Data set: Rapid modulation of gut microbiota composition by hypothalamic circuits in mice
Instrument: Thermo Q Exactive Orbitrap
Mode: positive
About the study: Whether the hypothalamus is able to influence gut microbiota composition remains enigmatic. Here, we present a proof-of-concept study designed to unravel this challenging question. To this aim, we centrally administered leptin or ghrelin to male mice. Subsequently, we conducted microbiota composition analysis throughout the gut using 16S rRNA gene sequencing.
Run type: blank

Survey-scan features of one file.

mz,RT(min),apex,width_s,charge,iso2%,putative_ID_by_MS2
90.0550,13.43,1.1e7,13,1,-,
151.0614,13.43,5.7e6,13,-,-,C6H7N4O+
118.0862,13.43,5.4e6,26,-,-,C5H12NO2+
116.0706,13.43,3.7e6,13,1,-,
139.1190,13.43,3.6e6,13,-,-,
166.0862,13.43,3.2e6,13,1,-,
104.0706,13.43,2.2e6,13,1,-,
137.0458,13.43,1.9e6,16,-,-,
94.0621,13.43,1.6e6,13,-,-,
124.1001,13.43,1.5e6,13,-,-,
150.0583,13.43,1.5e6,13,-,-,Methionine; C5H11NO2S [M+H]+
76.0393,13.43,1.2e6,26,-,-,
125.0760,13.43,1.1e6,35,-,-,
136.0618,13.43,8.9e5,170,-,-,C5H6N5+
115.0695,13.43,8.8e5,29,-,-,
74.0601,13.43,7.0e5,16,-,-,
138.0913,13.43,6.7e5,13,1,-,
120.0808,13.43,6.2e5,13,-,-,
72.0809,13.43,5.5e5,39,-,-,
74.0965,13.54,1.4e6,23,-,-,
82.0481,13.54,8.3e5,209,-,-,
148.9934,13.54,6.8e5,180,-,-,
90.0914,13.59,4.2e6,32,-,-,
81.0448,13.75,1.6e7,19,-,-,C4H5N2+
107.9668,13.81,1.7e6,177,-,-,
137.0458,13.81,8.4e5,29,-,-,
90.0913,13.97,3.9e6,13,-,-,
100.0757,14.02,2.1e6,77,-,-,
74.0965,14.02,1.2e6,16,-,-,
76.0394,14.02,6.6e5,16,-,-,
84.0638,14.08,2.2e6,13,-,-,
151.0614,14.18,3.2e6,51,-,-,C6H7N4O+
137.0458,14.18,1.1e6,22,-,-,
90.0550,14.24,3.2e6,19,-,-,
84.0637,14.24,2.5e6,10,-,-,
141.1134,14.24,8.7e5,19,-,-,
79.9898,14.34,6.0e5,32,-,-,
83.0604,14.40,4.9e7,55,-,-,
81.0448,14.40,1.6e7,83,-,-,C4H5N2+
90.0913,14.40,4.4e6,71,-,-,
74.0965,14.40,1.4e6,29,-,-,
95.0604,14.61,5.2e6,22,-,-,C5H7N2+
151.0614,14.61,3.3e6,51,-,-,C6H7N4O+
137.0458,14.61,1.1e6,26,-,-,
141.1134,14.61,8.5e5,54,-,-,
132.1019,14.72,8.4e6,13,1,-,
116.0706,14.72,4.0e6,13,1,1,C5H10NO2+
166.0862,14.72,3.1e6,13,1,-,Phenylalanine; C9H11NO2 [M+H]+
122.0844,14.72,3.1e6,13,-,-,
84.0637,14.72,2.5e6,19,-,-,
76.0394,14.72,2.0e6,10,-,-,
150.0584,14.72,1.8e6,13,-,-,Methionine; C5H11NO2S [M+H]+
74.0965,14.72,1.3e6,29,-,-,
156.0721,14.72,1.1e6,16,-,-,
104.0706,14.72,1.1e6,93,-,-,
94.0621,14.72,9.4e5,13,-,-,
124.1001,14.72,9.0e5,22,-,-,
120.0655,14.72,8.1e5,16,-,-,
83.0604,14.88,5.0e7,19,-,-,
100.0757,15.04,2.1e6,99,-,-,
122.0844,15.14,6.8e5,26,-,-,
83.0603,15.20,4.6e7,35,1,-,
249.0451,15.20,4.2e6,16,-,-,
90.0549,15.20,1.8e6,13,-,-,
74.0964,15.20,1.3e6,13,-,-,
79.9898,15.20,6.4e5,54,-,-,
141.1134,15.30,7.8e5,13,-,-,
79.9898,15.41,5.4e5,13,-,-,
137.0459,15.46,7.3e5,32,-,-,
122.0844,15.52,9.0e5,51,-,-,
105.0424,15.57,3.3e6,138,-,-,C4H6N2Na+
137.0458,15.57,1.1e6,67,-,-,
83.0604,15.68,4.3e7,13,-,-,
81.0448,15.73,1.5e7,51,-,-,
144.9822,15.73,1.7e6,55,-,-,
151.0353,15.73,8.4e5,58,1,13,
141.1134,15.84,6.6e5,16,-,-,
83.0604,15.89,4.3e7,26,-,-,
90.0550,15.89,2.6e6,51,-,-,
76.0394,15.89,6.3e5,39,-,-,
104.0706,15.95,8.6e5,51,-,-,
74.0965,16.05,1.5e6,58,-,-,
83.0604,16.16,5.2e7,13,-,-,
95.0604,16.16,5.4e6,23,-,-,C5H7N2+
165.0880,16.21,3.3e7,16,-,-,
132.1019,16.21,4.3e6,113,-,-,C6H14NO2+
64.0160,16.21,3.2e6,109,-,-,
187.0699,16.21,2.9e6,16,-,-,
118.0791,16.21,2.5e6,16,-,-,
164.0847,16.21,1.4e6,16,-,-,
209.0518,16.21,8.4e5,19,-,-,
79.9898,16.21,7.7e5,151,-,-,
81.0448,16.27,1.5e7,29,-,-,C4H5N2+
116.0706,16.27,1.5e6,135,-,-,C5H10NO2+
122.0844,16.27,1.0e6,26,-,-,
141.1134,16.27,6.7e5,71,-,-,
118.0661,16.32,1.0e6,16,-,-,
136.0618,16.32,6.0e5,23,-,-,
115.0695,16.32,5.5e5,64,-,-,
74.0601,16.32,5.2e5,32,-,-,
151.0614,16.38,3.0e6,225,-,-,C6H7N4O+
83.0604,16.48,4.8e7,16,1,-,
185.1273,16.54,4.3e7,13,-,-,
207.1091,16.54,1.8e6,19,-,-,
184.1239,16.54,1.7e6,13,-,-,
369.2467,16.54,1.3e6,13,-,-,
184.1301,16.54,6.3e5,13,-,-,
90.0914,16.59,4.0e6,55,-,-,
137.0458,16.59,1.2e6,80,-,-,
90.0550,16.75,3.5e6,29,-,-,
122.0844,16.81,8.5e5,55,-,-,
95.0604,16.86,4.9e6,29,-,-,C5H7N2+
74.0965,16.86,1.5e6,48,-,-,
83.0604,16.91,4.8e7,32,-,-,
177.1089,16.91,6.2e5,19,-,-,
309.2464,16.91,5.5e5,10,-,-,
155.1270,16.97,3.1e7,13,-,-,
137.1034,16.97,3.8e6,13,-,-,
154.1236,16.97,1.7e6,16,-,-,
64.0160,17.07,2.7e6,22,-,-,
74.0965,17.13,1.4e6,19,-,-,
76.0394,17.39,6.9e5,35,-,-,
83.0604,17.50,4.3e7,39,-,-,
81.0448,17.50,1.3e7,35,-,-,
95.0604,17.50,4.8e6,16,-,-,C5H7N2+
74.0965,17.50,1.4e6,16,-,-,
137.0458,17.50,8.9e5,13,-,-,
88.0757,17.50,7.5e5,594,-,-,C4H10NO+
141.1134,17.50,5.8e5,35,-,-,
74.0965,17.82,1.6e6,45,-,-,
107.9668,17.82,1.3e6,196,-,-,
81.0448,17.88,1.3e7,58,1,-,
141.1134,17.88,5.8e5,16,-,-,
84.0637,17.93,2.1e6,26,-,-,
83.0604,18.20,4.4e7,16,1,-,
90.0914,18.20,3.7e6,51,-,-,
105.0423,18.20,2.7e6,45,-,-,C4H6N2Na+
141.1134,18.20,5.8e5,29,-,-,
79.9898,18.20,5.7e5,80,-,-,
90.0550,18.25,2.3e6,45,-,-,
137.0458,18.25,1.1e6,61,-,-,
104.0706,18.25,6.7e5,71,-,-,
115.0695,18.25,5.9e5,54,-,-,
104.0706,18.52,6.2e5,16,-,-,
83.0604,18.57,4.4e7,61,1,-,
84.0637,18.57,2.2e6,45,-,-,
81.0448,18.68,1.2e7,29,-,-,
90.0550,18.68,6.1e6,16,1,-,
132.1019,18.68,5.3e6,13,-,-,
95.0604,18.68,4.5e6,42,-,-,C5H7N2+
116.0706,18.68,2.4e6,29,-,-,
76.0393,18.68,1.1e6,13,-,-,
81.0448,18.94,1.1e7,16,-,-,
95.0604,18.94,4.1e6,67,-,-,C5H7N2+
74.0965,18.94,1.5e6,32,-,-,
137.0458,18.94,1.2e6,38,-,-,
76.0394,18.94,6.8e5,26,-,-,
100.0757,19.16,2.2e6,263,-,-,
74.0965,19.16,1.7e6,19,-,-,
82.0481,19.16,5.6e5,276,-,-,
141.1134,19.16,5.4e5,22,-,-,
81.0448,19.32,1.1e7,16,-,-,
81.0449,19.42,1.0e7,13,-,-,
64.0160,19.48,2.4e6,19,-,-,
79.9898,19.53,6.1e5,61,-,-,
64.0160,19.58,2.2e6,10,-,-,
144.9821,19.58,1.7e6,350,-,-,
123.0552,19.58,5.3e5,19,-,-,
132.1019,19.69,2.1e7,13,1,-,C6H14NO2+
114.0662,19.69,1.7e7,652,1,-,C4H8N3O+
118.0862,19.69,7.2e6,13,1,13,
116.0706,19.69,6.2e6,13,1,-,
166.0862,19.69,5.1e6,13,1,-,C9H11NO2 [M+H]+
139.1190,19.69,4.5e6,13,-,-,
122.0843,19.69,4.1e6,13,-,-,
150.0583,19.69,2.7e6,13,-,-,Methionine; C5H11NO2S [M+H]+
76.0393,19.69,1.9e6,13,-,-,
137.0458,19.69,1.6e6,113,1,-,
124.1000,19.69,1.5e6,13,-,-,
120.0655,19.69,1.4e6,19,1,1,
104.0706,19.69,1.3e6,19,-,-,
156.0720,19.69,1.3e6,13,-,-,
94.0620,19.69,1.0e6,13,-,-,
176.1134,19.69,9.1e5,13,-,-,
72.0809,19.69,6.2e5,170,1,-,
125.0759,19.69,6.1e5,13,-,-,
74.0601,19.69,5.9e5,154,-,-,
141.1134,19.69,5.5e5,35,-,-,
83.0603,19.74,4.6e7,16,1,-,
90.0913,19.74,4.0e6,42,-,-,
105.0423,19.74,2.5e6,103,-,-,C4H6N2Na+
74.0965,19.74,1.8e6,32,-,-,
88.0757,19.74,8.2e5,61,1,-,C4H10NO+
130.1590,19.74,7.9e5,446,-,-,
123.0552,19.80,5.4e5,145,-,-,
83.0604,20.01,4.0e7,19,-,-,
104.1070,20.01,8.8e5,13,-,-,
90.0550,20.17,5.1e6,13,-,-,
81.0448,20.28,1.1e7,13,-,-,
95.0604,20.28,4.0e6,55,-,-,C5H7N2+
